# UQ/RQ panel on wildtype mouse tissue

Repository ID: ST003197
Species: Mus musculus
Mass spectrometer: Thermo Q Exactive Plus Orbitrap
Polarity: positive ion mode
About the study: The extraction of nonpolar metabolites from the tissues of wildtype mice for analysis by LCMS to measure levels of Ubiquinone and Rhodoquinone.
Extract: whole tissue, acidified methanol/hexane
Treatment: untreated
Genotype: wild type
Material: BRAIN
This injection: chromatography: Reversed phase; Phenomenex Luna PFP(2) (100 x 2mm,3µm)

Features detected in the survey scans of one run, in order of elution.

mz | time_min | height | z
785.685 | 4.76 | 4.3e4 | -
905.603 | 4.76 | 3.9e4 | -
857.743 | 4.76 | 3.5e4 | -
778.713 | 4.76 | 3.4e4 | -
956.760 | 4.76 | 3.3e4 | -
668.633 | 4.76 | 3.3e4 | 1
744.559 | 4.76 | 3.0e4 | -
723.682 | 4.76 | 2.5e4 | -
827.685 | 4.77 | 6.9e4 | -
951.723 | 4.77 | 6.8e4 | -
748.684 | 4.77 | 6.0e4 | 1
840.709 | 4.77 | 5.5e4 | -
964.796 | 4.77 | 4.2e4 | -
970.756 | 4.77 | 4.1e4 | -
716.643 | 4.77 | 3.8e4 | -
692.645 | 4.77 | 3.7e4 | -
985.755 | 4.77 | 3.1e4 | -
974.802 | 4.77 | 2.9e4 | -
972.771 | 4.77 | 2.9e4 | -
637.633 | 4.77 | 2.8e4 | -
699.607 | 4.77 | 2.7e4 | -
786.664 | 4.77 | 2.5e4 | -
667.640 | 4.77 | 2.3e4 | -
696.655 | 4.77 | 2.2e4 | -
897.728 | 4.78 | 9.3e4 | -
815.712 | 4.78 | 9.1e4 | -
911.729 | 4.78 | 7.5e4 | -
918.734 | 4.78 | 6.9e4 | -
915.723 | 4.78 | 6.3e4 | 1
841.697 | 4.78 | 5.3e4 | -
949.708 | 4.78 | 4.9e4 | -
924.734 | 4.78 | 4.8e4 | -
929.750 | 4.78 | 4.4e4 | -
945.748 | 4.78 | 4.4e4 | -
684.582 | 4.78 | 4.1e4 | 1
855.704 | 4.78 | 3.8e4 | -
863.630 | 4.78 | 3.6e4 | -
959.733 | 4.78 | 3.5e4 | -
971.743 | 4.78 | 3.4e4 | -
882.698 | 4.78 | 3.2e4 | -
689.526 | 4.78 | 3.2e4 | -
736.678 | 4.78 | 2.9e4 | -
774.685 | 4.78 | 2.4e4 | -
919.722 | 4.79 | 9.6e4 | -
941.728 | 4.79 | 7.6e4 | 1
936.779 | 4.79 | 7.5e4 | -
628.606 | 4.79 | 7.2e4 | 1
615.587 | 4.79 | 6.6e4 | -
790.681 | 4.79 | 6.4e4 | -
755.571 | 4.79 | 5.5e4 | -
898.744 | 4.79 | 4.8e4 | -
962.796 | 4.79 | 4.0e4 | -
791.694 | 4.79 | 3.1e4 | -
677.476 | 4.79 | 2.7e4 | -
719.535 | 4.79 | 2.3e4 | -
742.612 | 4.79 | 2.3e4 | -
801.657 | 4.80 | 5.9e4 | -
889.674 | 4.80 | 4.1e4 | -
698.599 | 4.80 | 3.7e4 | -
664.620 | 4.80 | 2.6e4 | -
725.615 | 4.80 | 2.5e4 | -
874.764 | 4.80 | 2.5e4 | -
727.618 | 4.80 | 2.2e4 | -
624.607 | 4.81 | 8.6e4 | 1
621.447 | 4.81 | 3.5e4 | -
692.657 | 4.81 | 2.8e4 | -
741.651 | 4.81 | 2.4e4 | -
781.582 | 4.81 | 2.4e4 | -
616.576 | 4.82 | 5.7e4 | -
806.701 | 4.82 | 2.9e4 | -
619.530 | 4.82 | 2.6e4 | -
620.604 | 4.83 | 7.7e4 | 1
827.698 | 4.83 | 7.3e4 | -
863.650 | 4.83 | 6.1e4 | -
636.643 | 4.83 | 5.9e4 | 1
672.628 | 4.83 | 5.1e4 | 1
858.696 | 4.83 | 4.6e4 | 1
904.768 | 4.83 | 3.7e4 | -
760.572 | 4.83 | 3.3e4 | -
759.547 | 4.83 | 3.3e4 | -
802.688 | 4.83 | 2.9e4 | -
651.548 | 4.83 | 2.8e4 | -
694.675 | 4.83 | 2.3e4 | 1
864.660 | 4.84 | 8.5e4 | -
766.657 | 4.84 | 5.8e4 | 1
602.589 | 4.84 | 5.8e4 | -
935.732 | 4.84 | 5.7e4 | -
712.615 | 4.84 | 5.4e4 | 1
717.558 | 4.84 | 5.1e4 | 1
938.749 | 4.84 | 3.7e4 | -
785.554 | 4.84 | 3.5e4 | -
818.705 | 4.84 | 3.5e4 | 1
704.643 | 4.86 | 8.5e4 | 1
939.734 | 4.86 | 5.5e4 | -
899.708 | 4.86 | 5.4e4 | 1
843.710 | 4.86 | 5.0e4 | -
847.620 | 4.86 | 2.7e4 | -
668.632 | 4.86 | 2.6e4 | -
906.762 | 4.86 | 2.6e4 | -
869.701 | 4.87 | 6.4e4 | -
753.550 | 4.87 | 3.9e4 | -
871.735 | 4.87 | 3.9e4 | -
887.722 | 4.87 | 3.3e4 | -
859.691 | 4.88 | 3.0e4 | -
981.829 | 4.88 | 2.7e4 | -
703.547 | 4.89 | 8.1e4 | 1
928.761 | 4.89 | 7.2e4 | 1
762.689 | 4.89 | 3.9e4 | 1
956.801 | 4.89 | 3.4e4 | -
860.696 | 4.89 | 3.3e4 | -
982.838 | 4.89 | 3.2e4 | -
967.711 | 4.89 | 2.5e4 | -
724.512 | 4.89 | 2.4e4 | -
733.543 | 4.89 | 2.3e4 | -
933.730 | 4.90 | 7.1e4 | -
985.772 | 4.90 | 6.3e4 | 1
819.575 | 4.90 | 4.6e4 | -
660.494 | 4.90 | 2.3e4 | -
708.667 | 4.90 | 2.3e4 | -
628.595 | 4.91 | 6.8e4 | -
898.757 | 4.91 | 5.5e4 | -
607.528 | 4.91 | 4.9e4 | -
940.744 | 4.91 | 3.6e4 | -
769.551 | 4.91 | 2.6e4 | -
686.640 | 4.93 | 5.4e4 | 1
792.540 | 4.93 | 4.0e4 | -
600.472 | 4.93 | 3.9e4 | -
814.697 | 4.94 | 8.7e4 | -
917.679 | 4.94 | 8.3e4 | -
937.743 | 4.94 | 5.9e4 | -
615.582 | 4.94 | 5.2e4 | -
872.755 | 4.94 | 3.1e4 | -
631.539 | 4.94 | 2.7e4 | -
710.516 | 4.94 | 2.6e4 | -
913.728 | 4.95 | 7.1e4 | -
653.641 | 4.95 | 5.5e4 | -
634.620 | 4.95 | 4.6e4 | 1
964.820 | 4.95 | 4.4e4 | -
857.699 | 4.95 | 3.3e4 | 1
718.667 | 4.95 | 3.2e4 | 1
965.839 | 4.95 | 3.0e4 | 1
645.504 | 4.95 | 2.2e4 | -
943.747 | 4.96 | 8.8e4 | -
757.591 | 4.96 | 7.4e4 | 1
608.601 | 4.96 | 6.8e4 | -
731.584 | 4.96 | 6.2e4 | -
750.406 | 4.96 | 5.1e4 | 1
726.633 | 4.96 | 4.6e4 | 1
774.560 | 4.96 | 3.3e4 | 1
780.702 | 4.96 | 2.6e4 | -
849.669 | 4.97 | 9.6e4 | -
938.796 | 4.97 | 7.9e4 | -
783.614 | 4.97 | 6.5e4 | -
609.599 | 4.97 | 5.3e4 | -
969.769 | 4.97 | 5.2e4 | 1
752.649 | 4.97 | 4.6e4 | -
964.812 | 4.97 | 4.5e4 | -
906.797 | 4.97 | 4.1e4 | -
857.683 | 4.97 | 3.6e4 | 1
732.571 | 4.97 | 3.5e4 | -
647.459 | 4.97 | 3.4e4 | -
642.510 | 4.97 | 2.9e4 | -
931.763 | 4.97 | 2.6e4 | -
797.138 | 4.97 | 2.6e4 | -
793.562 | 4.97 | 2.4e4 | -
902.741 | 4.98 | 5.1e4 | 1
844.729 | 4.98 | 3.9e4 | -
764.721 | 4.98 | 2.7e4 | -
956.774 | 4.99 | 3.3e4 | -
679.479 | 4.99 | 3.1e4 | -
892.697 | 4.99 | 3.0e4 | -
976.822 | 4.99 | 3.0e4 | -
908.720 | 4.99 | 2.7e4 | -
634.113 | 4.99 | 2.6e4 | 1
862.745 | 4.99 | 2.3e4 | -
654.644 | 4.99 | 2.3e4 | -
664.673 | 5.00 | 4.8e4 | 1
955.756 | 5.00 | 3.7e4 | -
825.689 | 5.00 | 3.5e4 | -
953.741 | 5.01 | 6.5e4 | -
642.605 | 5.01 | 6.3e4 | 1
948.793 | 5.01 | 5.7e4 | 1
950.813 | 5.01 | 5.7e4 | -
920.726 | 5.01 | 4.9e4 | -
824.676 | 5.01 | 4.4e4 | -
929.749 | 5.01 | 4.4e4 | -
784.667 | 5.01 | 3.2e4 | -
635.463 | 5.01 | 3.0e4 | -
764.712 | 5.01 | 2.5e4 | -
761.572 | 5.02 | 7.1e4 | 1
901.703 | 5.02 | 7.0e4 | -
795.698 | 5.02 | 6.9e4 | -
869.706 | 5.02 | 6.4e4 | -
778.559 | 5.02 | 6.1e4 | -
820.718 | 5.02 | 6.1e4 | 1
884.711 | 5.02 | 5.5e4 | -
674.631 | 5.02 | 5.5e4 | 1
621.544 | 5.02 | 5.4e4 | -
825.673 | 5.02 | 4.2e4 | -
892.682 | 5.02 | 3.7e4 | -
